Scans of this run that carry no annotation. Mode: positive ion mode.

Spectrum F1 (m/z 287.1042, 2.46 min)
114.0820:79
134.9747:117
180.9840:123
207.1333:93
209.1138:999
210.1207:242
211.0609:91
211.0947:123
231.0148:82
240.9878:146
262.9712:88
263.9597:79
285.0927:119
285.2811:93

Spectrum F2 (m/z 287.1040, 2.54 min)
120.0920:63
162.9749:68
169.0446:68
180.0533:68
207.0930:127
209.1130:999
210.1168:214
211.0562:101
211.0902:83
211.1193:65
231.1054:71
247.0966:65
285.0920:497
285.1422:109

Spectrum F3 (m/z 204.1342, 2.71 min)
120.0247:156
131.0582:167
133.0528:215
144.0373:172
159.0529:999
172.0527:197
173.0802:186
173.1272:151
174.0431:159
177.0486:151
180.9845:151
186.7976:164
189.0899:364
192.0551:162

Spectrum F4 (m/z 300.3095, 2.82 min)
140.1402:62
151.0756:47
171.1190:47
192.0895:43
201.0702:47
212.1038:43
219.0964:78
220.1019:142
221.1141:999
222.1147:186
223.0930:57
239.0617:53
281.1405:52
298.1544:50

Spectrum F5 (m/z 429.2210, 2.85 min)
187.1064:124
195.1138:135
197.1132:124
209.1176:245
217.0996:129
219.1002:123
221.1138:143
245.1054:110
252.1473:110
279.1322:140
280.1432:999
281.1449:166
401.1252:127
427.1767:710

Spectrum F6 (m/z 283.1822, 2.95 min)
91.0535:183
111.0436:225
137.0257:144
160.0822:132
167.0717:206
173.1314:216
179.0801:141
193.1144:162
207.1344:197
209.1199:134
219.0675:128
247.0986:151
267.1278:220
281.1350:999

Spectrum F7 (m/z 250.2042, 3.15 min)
117.0714:601
143.0890:999
147.0841:632
147.1106:897
177.0880:968
189.0918:581
201.0798:683
202.0971:897
203.0907:622
209.1518:683
231.1379:734
232.1353:918
233.1431:601
241.1236:693

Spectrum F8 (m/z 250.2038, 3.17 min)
108.0523:407
121.0979:546
122.0368:394
147.0240:361
157.0523:381
168.0791:361
177.0895:664
183.0625:388
187.0822:381
200.1724:447
205.0916:999
205.1228:368
231.1427:591
233.1587:381

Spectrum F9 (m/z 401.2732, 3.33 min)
109.0620:512
133.0982:512
145.1067:487
147.0816:730
158.1113:478
189.0535:596
200.0815:487
206.1062:697
273.1469:512
287.2446:504
292.1360:537
357.6699:478
369.1844:478
399.2121:999

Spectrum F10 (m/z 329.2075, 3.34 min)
151.0448:264
155.0838:269
163.1085:379
172.0915:274
185.1335:399
195.1329:283
200.0961:278
231.0963:437
249.1514:278
251.1632:278
272.1479:283
277.1763:624
302.3784:288
327.1925:999

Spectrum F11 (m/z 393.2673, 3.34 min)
147.0768:839
187.1053:932
189.0507:554
189.1246:672
232.1747:537
269.1585:504
277.1769:915
297.1942:604
313.1823:949
329.1827:504
341.2156:537
369.1597:965
375.2196:630
391.2067:999

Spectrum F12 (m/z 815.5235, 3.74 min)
204.1088:16
220.1047:15
397.1949:16
399.2125:258
400.2126:44
401.2282:928
402.2314:197
403.2406:108
404.2451:26
405.2517:27
437.1931:999
438.1954:296
439.1998:64
440.2058:17

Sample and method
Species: Cyanobacteria
Acquired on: maXis
Study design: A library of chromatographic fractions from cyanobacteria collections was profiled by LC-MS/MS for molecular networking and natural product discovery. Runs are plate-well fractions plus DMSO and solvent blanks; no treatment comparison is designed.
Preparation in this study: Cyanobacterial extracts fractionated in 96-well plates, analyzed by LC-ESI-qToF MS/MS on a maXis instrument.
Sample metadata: method: LC-ESI-qToF MS/MS, maXis
Project: Cyanobacteria
